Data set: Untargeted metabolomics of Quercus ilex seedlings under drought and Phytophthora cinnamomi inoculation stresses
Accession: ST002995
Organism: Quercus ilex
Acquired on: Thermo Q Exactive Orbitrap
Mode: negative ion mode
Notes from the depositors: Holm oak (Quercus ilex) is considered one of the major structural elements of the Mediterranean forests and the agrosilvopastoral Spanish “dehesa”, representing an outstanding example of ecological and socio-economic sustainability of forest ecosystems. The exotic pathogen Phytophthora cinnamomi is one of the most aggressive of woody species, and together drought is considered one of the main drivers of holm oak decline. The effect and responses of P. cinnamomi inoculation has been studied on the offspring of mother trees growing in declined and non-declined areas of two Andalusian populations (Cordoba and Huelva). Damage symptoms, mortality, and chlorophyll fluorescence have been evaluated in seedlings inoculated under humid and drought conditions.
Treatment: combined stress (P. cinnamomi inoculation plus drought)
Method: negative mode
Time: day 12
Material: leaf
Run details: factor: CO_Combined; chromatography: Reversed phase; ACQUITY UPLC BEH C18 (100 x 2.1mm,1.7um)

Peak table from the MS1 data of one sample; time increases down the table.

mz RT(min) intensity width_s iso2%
481.099 5.45 9.1e5 3 -
649.190 5.46 2.5e6 3 26
619.201 5.46 2.4e6 3 -
535.107 5.46 2.2e6 3 -
665.207 5.46 2.0e6 2 8
417.044 5.46 1.2e6 3 -
501.196 5.46 8.8e5 3 -
112.982 5.46 2.3e6 9 -
455.177 5.46 1.4e6 3 -
433.208 5.47 3.0e6 5 -
483.162 5.47 1.9e6 3 -
203.129 5.47 1.2e6 3 -
549.173 5.47 5.1e6 3 11
113.989 5.48 6.9e6 2 -
100.934 5.48 3.7e6 4 -
587.140 5.48 2.8e6 3 9
78.959 5.48 2.5e6 4 -
507.169 5.48 2.4e6 3 -
567.208 5.48 1.7e6 3 -
491.154 5.48 1.3e6 3 -
521.202 5.48 8.3e5 3 81
505.157 5.48 7.9e5 3 -
713.076 5.48 4.2e6 3 8
663.206 5.48 3.8e6 3 -
613.083 5.48 2.8e6 4 -
651.076 5.48 1.9e6 3 38
683.086 5.48 1.3e6 6 -
601.206 5.48 1.2e6 3 36
685.187 5.48 7.6e5 3 -
633.216 5.49 4.9e6 3 9
637.081 5.49 4.2e6 3 9
679.221 5.49 2.4e6 3 10
479.156 5.49 1.4e6 3 -
399.129 5.49 2.8e6 3 -
415.088 5.49 1.2e6 3 -
593.148 5.49 9.1e5 3 -
345.134 5.50 1.1e6 3 -
451.103 5.51 4.4e6 3 5
509.223 5.51 2.5e6 3 -
443.153 5.51 4.1e6 3 -
427.137 5.51 1.0e6 3 -
398.088 5.51 9.8e5 3 -
200.129 5.52 9.5e5 3 -
78.959 5.53 2.6e6 2 -
485.188 5.53 1.6e6 3 -
195.066 5.53 1.5e6 3 -
451.124 5.53 1.5e6 3 -
137.024 5.54 4.9e6 3 -
387.070 5.54 4.7e6 3 3
319.082 5.54 2.2e6 3 -
463.183 5.54 9.2e5 3 -
273.077 5.54 6.7e6 3 2
729.145 5.54 1.4e6 3 -
477.067 5.55 6.2e6 3 5
317.124 5.55 2.0e6 3 -
495.187 5.55 2.0e6 3 -
555.075 5.55 1.8e6 2 -
359.125 5.55 1.1e6 3 -
555.133 5.55 9.8e5 3 -
575.214 5.55 9.2e5 3 -
487.146 5.55 5.7e6 3 5
441.083 5.55 5.3e6 3 5
449.072 5.55 3.7e6 2 -
477.103 5.55 1.9e6 3 -
567.208 5.55 1.3e6 4 -
481.135 5.55 1.1e6 5 -
521.164 5.56 1.3e6 3 -
199.098 5.56 1.2e6 3 -
241.108 5.56 1.1e6 3 -
723.171 5.56 1.1e6 3 12
265.075 5.56 2.9e6 3 6
78.959 5.56 2.5e6 2 -
487.182 5.56 2.2e6 3 -
249.023 5.56 1.6e6 3 -
491.167 5.56 1.3e6 3 -
450.140 5.56 8.9e5 2 -
509.166 5.56 7.5e5 2 -
379.197 5.57 3.2e6 3 -
660.209 5.57 1.7e6 3 17
359.135 5.57 1.2e6 3 -
501.029 5.57 3.5e6 5 -
627.229 5.58 1.7e6 2 -
481.062 5.58 1.1e6 3 -
889.072 5.58 9.8e5 4 13
431.025 5.58 2.6e6 3 31
532.966 5.58 1.2e6 3 15
463.052 5.58 1.0e6 3 -
495.078 5.58 9.5e5 3 -
78.959 5.59 2.4e6 1 -
843.287 5.59 2.0e6 3 17
449.036 5.59 1.9e6 3 -
261.134 5.59 1.5e6 3 -
299.990 5.59 8.2e5 4 -
541.208 5.59 7.8e5 3 -
537.219 5.59 2.8e6 3 -
173.082 5.59 2.6e6 3 -
403.161 5.59 1.3e6 4 -
451.103 5.59 8.4e5 3 -
502.032 5.60 8.3e5 5 -
497.335 5.60 8.4e6 3 5
443.132 5.60 1.1e6 3 -
537.198 5.60 9.9e5 3 -
431.192 5.61 7.7e6 3 3
571.128 5.61 8.7e5 3 -
617.133 5.61 3.2e6 3 -
507.208 5.61 1.3e6 3 41
487.306 5.61 1.1e6 3 32
499.180 5.61 9.7e5 3 -
175.097 5.61 9.3e5 3 -
459.148 5.62 2.4e6 3 -
559.218 5.62 1.4e6 6 -
655.128 5.62 1.4e6 3 -
349.093 5.62 9.5e5 3 -
377.181 5.64 8.8e6 5 3
445.170 5.64 2.6e6 3 6
78.959 5.64 2.5e6 4 -
463.086 5.64 2.1e6 3 -
417.044 5.64 8.7e5 3 -
581.224 5.64 4.1e6 5 -
565.229 5.64 2.9e6 3 9
611.234 5.64 2.3e6 3 8
359.135 5.64 1.8e6 3 -
551.213 5.66 6.8e6 3 7
485.188 5.66 4.1e6 3 -
505.208 5.66 2.4e6 3 -
539.174 5.66 2.0e6 3 16
495.208 5.66 1.3e6 4 -
435.129 5.66 7.6e5 3 -
471.187 5.66 4.1e6 3 4
619.201 5.66 7.9e5 3 -
541.208 5.67 1.1e6 3 -
487.146 5.67 1.0e6 3 -
425.182 5.67 9.2e5 3 -
429.153 5.67 9.1e5 3 -
377.161 5.67 2.7e6 3 -
259.110 5.67 2.5e6 3 35
507.169 5.67 2.5e6 3 -
307.140 5.67 2.3e6 3 -
337.127 5.67 1.3e6 3 -
521.166 5.68 9.2e6 3 -
525.219 5.68 5.8e6 3 5
441.198 5.68 3.2e6 3 -
599.198 5.68 2.2e6 3 7
179.108 5.68 1.9e6 3 -
368.056 5.68 1.7e6 3 -
491.154 5.68 1.6e6 3 -
593.207 5.68 1.0e6 3 -
457.114 5.68 7.6e5 3 -
523.182 5.68 4.3e6 3 5
582.227 5.68 1.2e6 5 -
603.206 5.68 1.1e6 3 -
635.159 5.68 9.2e5 3 -
633.196 5.68 8.3e5 3 -
539.234 5.69 1.9e6 4 -
879.214 5.69 1.8e6 4 16
423.166 5.69 3.2e6 3 -
130.944 5.69 2.5e6 6 -
136.991 5.69 9.9e5 3 -
226.978 5.70 3.5e6 92 -
637.175 5.70 2.0e6 3 10
621.159 5.70 1.8e6 3 -
591.170 5.70 9.0e5 3 -
559.159 5.70 8.3e5 2 32
489.125 5.70 2.2e6 3 -
575.214 5.70 1.2e6 3 -
451.103 5.71 4.9e6 3 6
489.161 5.71 4.8e6 3 -
557.148 5.71 1.1e6 3 -
551.177 5.71 4.7e6 3 5
78.959 5.71 2.9e6 7 -
443.155 5.71 1.9e6 3 -
513.122 5.71 1.4e6 3 -
565.096 5.71 1.2e6 3 -
431.156 5.71 9.8e5 3 -
375.166 5.72 5.6e6 3 -
435.223 5.72 5.5e6 3 4
567.208 5.72 3.9e6 3 -
399.129 5.72 2.0e6 3 -
551.234 5.72 1.9e6 3 -
503.211 5.72 1.6e6 3 -
475.182 5.72 1.1e6 3 -
113.989 5.73 7.2e6 3 -
112.982 5.73 2.4e6 10 -
467.117 5.73 1.3e6 3 -
613.214 5.73 1.2e6 3 -
383.135 5.73 9.0e5 3 -
521.202 5.73 8.9e5 3 -
431.192 5.73 2.7e6 3 -
597.219 5.73 2.2e6 3 7
447.093 5.73 1.9e6 3 -
499.180 5.73 1.3e6 3 -
449.203 5.73 1.1e6 4 -
423.091 5.73 1.0e6 3 -
171.066 5.73 8.8e5 6 -
501.161 5.74 7.2e6 3 4
477.067 5.74 3.6e6 3 -
555.223 5.74 3.2e6 4 -
569.150 5.74 1.6e6 3 -
355.103 5.74 1.5e6 3 -
519.187 5.74 1.5e6 3 -
